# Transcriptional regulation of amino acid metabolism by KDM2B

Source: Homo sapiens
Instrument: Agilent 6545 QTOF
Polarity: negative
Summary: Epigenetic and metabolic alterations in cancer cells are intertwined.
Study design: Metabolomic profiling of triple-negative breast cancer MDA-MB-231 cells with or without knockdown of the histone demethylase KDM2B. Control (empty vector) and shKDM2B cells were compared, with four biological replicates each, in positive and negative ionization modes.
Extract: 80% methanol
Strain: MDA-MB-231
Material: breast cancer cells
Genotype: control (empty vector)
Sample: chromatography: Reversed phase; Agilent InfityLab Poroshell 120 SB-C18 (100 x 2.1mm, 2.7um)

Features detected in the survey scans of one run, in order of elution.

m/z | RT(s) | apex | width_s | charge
407.713 | 70 | 2.1e5 | 3 | -
535.645 | 70 | 1.7e5 | 5 | -
641.546 | 70 | 1.5e5 | 3 | -
140.917 | 70 | 1.5e5 | 4 | -
425.712 | 70 | 1.4e5 | 4 | -
776.462 | 70 | 1.4e5 | 3 | -
300.749 | 70 | 1.3e5 | 3 | -
647.532 | 70 | 1.1e5 | 3 | -
522.691 | 71 | 3.7e5 | 6 | -
600.593 | 71 | 3.7e5 | 5 | -
804.450 | 71 | 3.6e5 | 2 | -
636.521 | 71 | 3.5e5 | 3 | -
414.735 | 71 | 3.2e5 | 3 | -
493.655 | 71 | 3.2e5 | 4 | -
379.743 | 71 | 3.1e5 | 4 | -
405.717 | 71 | 3.1e5 | 5 | -
546.624 | 71 | 2.9e5 | 4 | -
553.609 | 71 | 2.8e5 | 4 | -
658.552 | 71 | 2.7e5 | 4 | -
551.611 | 71 | 2.6e5 | 3 | -
814.391 | 71 | 2.6e5 | 3 | -
492.655 | 71 | 2.5e5 | 5 | -
581.592 | 71 | 2.4e5 | 4 | -
760.490 | 71 | 2.3e5 | 3 | -
604.583 | 71 | 2.3e5 | 4 | -
662.544 | 71 | 2.2e5 | 5 | -
571.606 | 71 | 2.2e5 | 4 | -
802.455 | 71 | 2.2e5 | 3 | -
661.538 | 71 | 2.1e5 | 2 | -
734.471 | 71 | 2.1e5 | 3 | 1
511.618 | 71 | 1.9e5 | 3 | -
554.609 | 71 | 1.8e5 | 3 | -
633.558 | 71 | 1.8e5 | 4 | -
424.719 | 71 | 1.8e5 | 3 | -
669.525 | 71 | 1.7e5 | 3 | -
595.600 | 71 | 1.7e5 | 3 | -
621.586 | 71 | 1.7e5 | 3 | -
565.624 | 71 | 1.6e5 | 5 | -
834.421 | 71 | 1.6e5 | 3 | -
579.593 | 71 | 1.6e5 | 3 | -
349.764 | 71 | 1.6e5 | 3 | -
762.486 | 71 | 1.4e5 | 3 | -
591.569 | 71 | 1.4e5 | 3 | -
387.729 | 71 | 1.4e5 | 3 | -
673.553 | 71 | 1.3e5 | 5 | -
168.857 | 72 | 3.9e5 | 5 | -
513.647 | 72 | 3.8e5 | 3 | -
552.612 | 72 | 3.7e5 | 4 | -
810.397 | 72 | 3.6e5 | 3 | -
812.395 | 72 | 3.6e5 | 3 | -
680.502 | 72 | 3.5e5 | 3 | -
545.623 | 72 | 3.5e5 | 3 | -
660.548 | 72 | 3.3e5 | 5 | -
808.400 | 72 | 3.2e5 | 3 | -
634.525 | 72 | 3.2e5 | 3 | -
543.627 | 72 | 3.2e5 | 5 | -
380.741 | 72 | 3.0e5 | 5 | -
601.585 | 72 | 3.0e5 | 3 | -
611.567 | 72 | 2.7e5 | 4 | -
497.680 | 72 | 2.7e5 | 7 | -
589.572 | 72 | 2.6e5 | 3 | -
800.416 | 72 | 2.5e5 | 4 | -
694.480 | 72 | 2.4e5 | 3 | -
728.484 | 72 | 2.3e5 | 3 | -
610.569 | 72 | 2.2e5 | 3 | -
692.484 | 72 | 2.0e5 | 3 | -
691.516 | 72 | 2.0e5 | 3 | -
609.572 | 72 | 2.0e5 | 4 | -
598.555 | 72 | 1.9e5 | 3 | -
856.424 | 72 | 1.9e5 | 3 | -
639.548 | 72 | 1.9e5 | 4 | -
858.419 | 72 | 1.9e5 | 3 | -
483.670 | 72 | 1.8e5 | 4 | -
818.452 | 72 | 1.8e5 | 3 | -
381.738 | 72 | 1.8e5 | 3 | -
700.536 | 72 | 1.7e5 | 5 | -
238.863 | 72 | 1.7e5 | 8 | -
534.647 | 72 | 1.7e5 | 4 | -
599.556 | 72 | 1.6e5 | 3 | -
716.509 | 72 | 1.6e5 | 3 | -
720.503 | 72 | 1.5e5 | 5 | -
615.594 | 72 | 1.5e5 | 5 | -
482.679 | 72 | 1.4e5 | 3 | -
854.426 | 72 | 1.4e5 | 3 | -
756.467 | 72 | 1.4e5 | 3 | -
727.484 | 72 | 1.4e5 | 4 | -
548.641 | 72 | 1.3e5 | 3 | -
726.487 | 72 | 1.3e5 | 3 | -
778.455 | 72 | 1.3e5 | 3 | -
705.492 | 72 | 1.0e5 | 3 | -
547.619 | 72 | 9.1e4 | 3 | -
368.750 | 72 | 3.7e5 | 3 | -
542.631 | 72 | 3.3e5 | 5 | -
427.707 | 72 | 3.3e5 | 3 | -
702.534 | 72 | 3.2e5 | 3 | -
488.663 | 72 | 3.0e5 | 3 | -
517.641 | 72 | 2.8e5 | 3 | -
575.601 | 72 | 2.8e5 | 3 | -
550.614 | 72 | 2.3e5 | 4 | -
531.615 | 72 | 2.1e5 | 4 | -
706.526 | 72 | 1.1e5 | 4 | -
320.935 | 73 | 3.9e5 | 3 | -
393.908 | 73 | 3.7e5 | 4 | -
457.821 | 73 | 3.6e5 | 3 | -
333.953 | 73 | 3.5e5 | 3 | -
451.867 | 73 | 3.2e5 | 3 | -
579.778 | 73 | 3.1e5 | 2 | -
391.912 | 73 | 3.0e5 | 3 | -
357.839 | 73 | 2.7e5 | 3 | -
299.880 | 73 | 2.6e5 | 3 | -
297.883 | 73 | 2.6e5 | 3 | -
176.008 | 73 | 2.3e5 | 4 | -
513.868 | 73 | 2.3e5 | 3 | -
449.870 | 73 | 1.7e5 | 5 | -
355.842 | 73 | 1.4e5 | 4 | -
435.719 | 73 | 1.1e5 | 4 | -
570.719 | 74 | 3.8e5 | 6 | -
275.994 | 74 | 3.7e5 | 5 | -
453.912 | 74 | 3.7e5 | 2 | -
183.035 | 74 | 3.6e5 | 3 | -
183.962 | 74 | 3.6e5 | 5 | -
441.878 | 74 | 3.3e5 | 3 | -
335.950 | 74 | 3.2e5 | 3 | -
583.818 | 74 | 3.0e5 | 4 | -
581.820 | 74 | 3.0e5 | 3 | -
230.858 | 74 | 3.0e5 | 5 | -
397.950 | 74 | 2.7e5 | 3 | -
350.031 | 74 | 2.6e5 | 4 | -
439.881 | 74 | 2.5e5 | 4 | -
277.991 | 74 | 2.4e5 | 3 | -
189.988 | 74 | 2.3e5 | 4 | -
457.954 | 74 | 2.2e5 | 4 | -
440.894 | 74 | 2.1e5 | 3 | -
382.935 | 74 | 2.1e5 | 3 | -
332.947 | 74 | 2.0e5 | 3 | -
628.677 | 74 | 2.0e5 | 6 | -
641.778 | 74 | 1.9e5 | 3 | -
159.005 | 74 | 1.7e5 | 3 | -
559.840 | 74 | 1.7e5 | 4 | -
409.987 | 74 | 1.4e5 | 3 | -
499.837 | 74 | 1.4e5 | 3 | -
104.034 | 74 | 1.1e5 | 6 | -
110.000 | 74 | 9.9e4 | 5 | -
367.105 | 74 | 3.9e5 | 3 | -
243.038 | 74 | 3.8e5 | 3 | -
294.069 | 74 | 3.3e5 | 5 | -
474.786 | 74 | 2.7e5 | 4 | -
221.983 | 74 | 2.7e5 | 3 | -
435.040 | 74 | 2.5e5 | 3 | -
242.079 | 74 | 2.4e5 | 4 | -
515.912 | 74 | 2.3e5 | 3 | -
373.971 | 74 | 2.3e5 | 3 | -
643.822 | 74 | 2.1e5 | 3 | -
189.034 | 74 | 2.0e5 | 3 | -
555.000 | 74 | 1.9e5 | 3 | -
251.989 | 74 | 1.7e5 | 3 | -
416.829 | 74 | 1.6e5 | 4 | -
306.968 | 74 | 1.6e5 | 3 | -
399.994 | 74 | 1.5e5 | 3 | -
478.828 | 74 | 1.4e5 | 4 | -
126.002 | 74 | 1.4e5 | 3 | -
212.023 | 74 | 1.3e5 | 7 | -
621.840 | 74 | 1.3e5 | 3 | -
469.989 | 74 | 1.2e5 | 4 | -
555.931 | 74 | 1.2e5 | 3 | -
426.782 | 74 | 9.5e4 | 6 | -
232.902 | 75 | 3.8e5 | 4 | -
323.079 | 75 | 3.8e5 | 3 | -
354.072 | 75 | 3.8e5 | 3 | -
179.055 | 75 | 3.7e5 | 9 | -
378.012 | 75 | 3.7e5 | 3 | -
161.045 | 75 | 3.4e5 | 22 | -
527.905 | 75 | 3.4e5 | 4 | -
307.115 | 75 | 3.3e5 | 5 | -
247.057 | 75 | 3.1e5 | 4 | -
501.881 | 75 | 3.1e5 | 3 | -
563.881 | 75 | 3.1e5 | 3 | -
674.781 | 75 | 3.1e5 | 3 | -
603.900 | 75 | 3.1e5 | 2 | -
625.882 | 75 | 2.9e5 | 3 | -
585.863 | 75 | 2.8e5 | 4 | -
172.898 | 75 | 2.7e5 | 5 | -
454.950 | 75 | 2.7e5 | 3 | -
316.012 | 75 | 2.7e5 | 3 | -
343.091 | 75 | 2.6e5 | 5 | -
410.820 | 75 | 2.6e5 | 3 | -
652.801 | 75 | 2.6e5 | 3 | -
525.860 | 75 | 2.6e5 | 3 | -
196.950 | 75 | 2.5e5 | 3 | -
342.874 | 75 | 2.4e5 | 6 | -
281.978 | 75 | 2.2e5 | 3 | -
492.824 | 75 | 2.1e5 | 3 | -
647.863 | 75 | 2.1e5 | 3 | -
435.971 | 75 | 1.9e5 | 3 | -
632.720 | 75 | 1.8e5 | 5 | -
594.745 | 75 | 1.8e5 | 4 | -
516.951 | 75 | 1.8e5 | 3 | -
421.940 | 75 | 1.7e5 | 3 | -
468.778 | 75 | 1.6e5 | 3 | -
617.931 | 75 | 1.6e5 | 2 | -
512.910 | 75 | 1.5e5 | 3 | -
374.861 | 75 | 1.4e5 | 4 | -
352.028 | 75 | 1.4e5 | 5 | -
705.822 | 75 | 1.3e5 | 3 | -
362.998 | 75 | 1.1e5 | 3 | -
122.974 | 75 | 9.5e4 | 5 | -
763.783 | 75 | 8.9e4 | 3 | -
422.804 | 75 | 6.6e4 | 3 | -
228.860 | 76 | 3.8e5 | 6 | -
634.765 | 76 | 3.5e5 | 4 | -
256.876 | 76 | 2.7e5 | 5 | -
696.763 | 76 | 2.5e5 | 3 | -
350.817 | 76 | 2.5e5 | 3 | -
574.760 | 76 | 2.5e5 | 4 | -
516.802 | 76 | 2.2e5 | 4 | -
300.049 | 76 | 2.1e5 | 7 | -
692.721 | 76 | 1.8e5 | 3 | -
528.734 | 76 | 1.5e5 | 2 | -
536.787 | 76 | 1.2e5 | 5 | -
772.761 | 76 | 1.2e5 | 3 | -
694.720 | 76 | 1.2e5 | 3 | -
596.744 | 76 | 1.1e5 | 3 | -
718.745 | 76 | 9.6e4 | 3 | -
180.930 | 76 | 9.3e4 | 5 | -
258.873 | 76 | 9.3e4 | 4 | -
690.678 | 76 | 9.1e4 | 4 | -
406.075 | 76 | 2.5e5 | 5 | -
377.086 | 76 | 2.2e5 | 6 | -
542.452 | 76 | 1.4e5 | 4 | -
152.001 | 76 | 1.4e5 | 5 | -
571.431 | 76 | 8.4e4 | 4 | -
591.439 | 76 | 6.7e4 | 3 | -
586.693 | 76 | 6.5e4 | 4 | -
233.078 | 77 | 2.3e5 | 5 | -
428.058 | 77 | 2.0e5 | 5 | -
225.061 | 77 | 1.9e5 | 17 | -
824.010 | 77 | 1.7e5 | 6 | -
304.944 | 77 | 1.7e5 | 5 | -
867.974 | 77 | 1.6e5 | 7 | -
318.059 | 77 | 1.5e5 | 6 | -
845.993 | 77 | 1.3e5 | 6 | -
117.018 | 77 | 1.3e5 | 6 | -
192.988 | 77 | 1.1e5 | 3 | -
540.430 | 77 | 1.1e5 | 6 | -
626.682 | 77 | 9.9e4 | 4 | -
188.896 | 77 | 9.1e4 | 8 | -
356.120 | 77 | 8.9e4 | 3 | -
541.430 | 77 | 7.7e4 | 6 | -
272.000 | 77 | 6.5e4 | 7 | -
130.061 | 78 | 3.8e5 | 5 | -
88.039 | 78 | 3.6e5 | 4 | -
166.038 | 78 | 3.3e5 | 4 | -
366.057 | 78 | 2.8e5 | 7 | -
261.073 | 78 | 2.2e5 | 9 | -
203.067 | 78 | 2.1e5 | 3 | -
344.075 | 78 | 1.9e5 | 7 | -
412.739 | 78 | 1.2e5 | 6 | -
522.955 | 78 | 1.1e5 | 8 | -
286.934 | 78 | 1.0e5 | 7 | -
424.016 | 78 | 9.3e4 | 6 | -
570.410 | 78 | 9.2e4 | 4 | -
368.055 | 78 | 8.4e4 | 5 | -
569.410 | 78 | 8.1e4 | 3 | -
379.083 | 78 | 7.9e4 | 4 | -
685.008 | 78 | 7.8e4 | 8 | -
599.388 | 78 | 7.3e4 | 6 | -
486.017 | 78 | 7.1e4 | 5 | -
521.970 | 78 | 7.0e4 | 4 | -
480.931 | 78 | 6.5e4 | 6 | -
598.366 | 78 | 5.0e4 | 6 | -
728.038 | 78 | 4.7e4 | 8 | -
201.801 | 78 | 2.8e5 | 6 | -
704.051 | 78 | 1.9e5 | 8 | -
511.451 | 78 | 1.8e5 | 4 | -
458.948 | 78 | 1.2e5 | 6 | -
480.451 | 78 | 1.2e5 | 8 | -
193.815 | 78 | 1.1e5 | 8 | -
560.591 | 78 | 9.7e4 | 6 | -
459.970 | 78 | 8.7e4 | 4 | -
500.973 | 78 | 8.5e4 | 6 | -
155.864 | 78 | 8.1e4 | 4 | -
308.916 | 78 | 7.6e4 | 4 | -
520.652 | 78 | 5.4e4 | 3 | -
167.836 | 78 | 4.9e4 | 6 | -
283.078 | 79 | 1.4e5 | 6 | -
568.389 | 79 | 1.2e5 | 6 | -
153.867 | 79 | 1.1e5 | 6 | -
354.780 | 79 | 9.3e4 | 3 | -
246.916 | 79 | 8.1e4 | 6 | -
346.073 | 79 | 7.4e4 | 5 | -
588.034 | 79 | 6.3e4 | 6 | -
528.657 | 79 | 5.8e4 | 4 | -
522.649 | 79 | 5.3e4 | 4 | -
602.896 | 79 | 5.1e4 | 6 | -
646.987 | 79 | 3.7e4 | 4 | -
360.971 | 80 | 3.1e5 | 7 | -
506.674 | 80 | 1.6e5 | 4 | -
224.933 | 80 | 1.2e5 | 7 | -
510.429 | 80 | 1.1e5 | 9 | -
226.949 | 80 | 1.1e5 | 6 | -
509.430 | 80 | 1.0e5 | 5 | -
502.634 | 80 | 9.1e4 | 6 | -
567.366 | 80 | 8.3e4 | 5 | -
368.999 | 80 | 7.6e4 | 6 | -
544.936 | 80 | 7.0e4 | 7 | -
597.366 | 80 | 6.3e4 | 5 | -
538.889 | 80 | 5.4e4 | 4 | -
440.680 | 80 | 5.2e4 | 5 | -
169.833 | 80 | 4.9e4 | 6 | -
763.990 | 80 | 4.4e4 | 5 | -
322.885 | 80 | 4.2e4 | 4 | -
213.010 | 81 | 3.6e5 | 4 | -
805.975 | 81 | 2.6e5 | 8 | 1
149.044 | 81 | 2.2e5 | 8 | -
234.992 | 81 | 1.6e5 | 4 | -
444.674 | 81 | 1.3e5 | 4 | -
442.677 | 81 | 1.3e5 | 6 | -
539.409 | 81 | 9.9e4 | 6 | -
178.036 | 81 | 9.4e4 | 4 | -
460.954 | 81 | 8.8e4 | 6 | -
269.055 | 81 | 8.6e4 | 8 | -
289.070 | 81 | 7.4e4 | 5 | -
267.963 | 81 | 7.2e4 | 6 | -
470.698 | 81 | 7.1e4 | 5 | -
567.053 | 81 | 6.8e4 | 6 | -
500.636 | 81 | 6.7e4 | 5 | -
294.948 | 81 | 6.7e4 | 4 | -
562.589 | 81 | 6.5e4 | 4 | -
208.028 | 81 | 6.2e4 | 8 | -
240.002 | 81 | 5.5e4 | 4 | -
558.595 | 81 | 4.6e4 | 4 | -
164.835 | 81 | 3.0e5 | 10 | -
287.052 | 81 | 2.5e5 | 8 | -
801.933 | 81 | 2.1e5 | 6 | 1
863.931 | 81 | 1.7e5 | 6 | -
274.105 | 81 | 1.7e5 | 6 | -
205.839 | 81 | 1.5e5 | 6 | -
717.018 | 81 | 1.4e5 | 4 | -
537.387 | 81 | 1.3e5 | 4 | -
482.935 | 81 | 1.3e5 | 5 | -
865.931 | 81 | 1.2e5 | 6 | -
714.995 | 81 | 1.2e5 | 3 | 1
508.409 | 81 | 1.2e5 | 6 | -
114.055 | 81 | 9.8e4 | 8 | -
859.894 | 81 | 9.3e4 | 4 | -
701.988 | 81 | 9.2e4 | 9 | -
566.368 | 81 | 8.7e4 | 5 | -
644.989 | 81 | 8.6e4 | 10 | -
418.930 | 81 | 8.3e4 | 6 | -
688.538 | 81 | 8.1e4 | 6 | -
447.063 | 81 | 5.8e4 | 4 | -
737.025 | 81 | 5.7e4 | 6 | -
565.346 | 81 | 5.3e4 | 3 | -
400.692 | 81 | 5.1e4 | 4 | -
540.895 | 81 | 5.1e4 | 4 | -
542.892 | 81 | 4.9e4 | 5 | -
921.893 | 81 | 4.8e4 | 5 | -
462.951 | 81 | 4.7e4 | 4 | -
460.648 | 81 | 4.5e4 | 4 | -
478.430 | 81 | 4.4e4 | 5 | -
484.934 | 81 | 4.3e4 | 4 | -
380.016 | 81 | 4.1e4 | 5 | -
609.357 | 81 | 3.9e4 | 4 | -
817.907 | 81 | 3.9e4 | 3 | -
654.096 | 81 | 3.9e4 | 4 | -
577.357 | 81 | 3.7e4 | 4 | -
636.315 | 81 | 3.6e4 | 4 | -
657.037 | 82 | 2.7e5 | 4 | 2
587.030 | 82 | 2.6e5 | 17 | -
425.081 | 82 | 2.1e5 | 5 | -
140.912 | 82 | 2.0e5 | 8 | -
628.557 | 82 | 1.8e5 | 4 | -
192.033 | 82 | 1.8e5 | 6 | -
207.836 | 82 | 1.3e5 | 6 | -
861.887 | 82 | 1.2e5 | 5 | -
707.996 | 82 | 1.2e5 | 4 | -
644.031 | 82 | 1.1e5 | 6 | -
538.387 | 82 | 1.0e5 | 4 | -
479.429 | 82 | 9.4e4 | 5 | -
677.047 | 82 | 9.0e4 | 5 | -
686.517 | 82 | 8.7e4 | 4 | -
535.367 | 82 | 6.7e4 | 4 | -
617.066 | 82 | 6.6e4 | 4 | -
604.059 | 82 | 6.5e4 | 4 | -
564.347 | 82 | 5.9e4 | 4 | -
607.545 | 82 | 5.3e4 | 4 | -
148.006 | 82 | 4.8e4 | 3 | -
923.888 | 82 | 4.7e4 | 6 | -
409.076 | 82 | 4.6e4 | 4 | -
580.166 | 82 | 4.5e4 | 6 | -
519.398 | 82 | 4.4e4 | 4 | -
759.949 | 82 | 4.3e4 | 4 | -
636.045 | 82 | 4.3e4 | 3 | -
819.903 | 82 | 4.2e4 | 4 | -
636.524 | 82 | 4.1e4 | 4 | -
115.039 | 82 | 3.9e4 | 6 | -
403.999 | 83 | 1.9e5 | 13 | -
424.977 | 83 | 1.7e5 | 8 | -
276.832 | 83 | 1.7e5 | 2 | -
696.045 | 83 | 1.2e5 | 5 | -
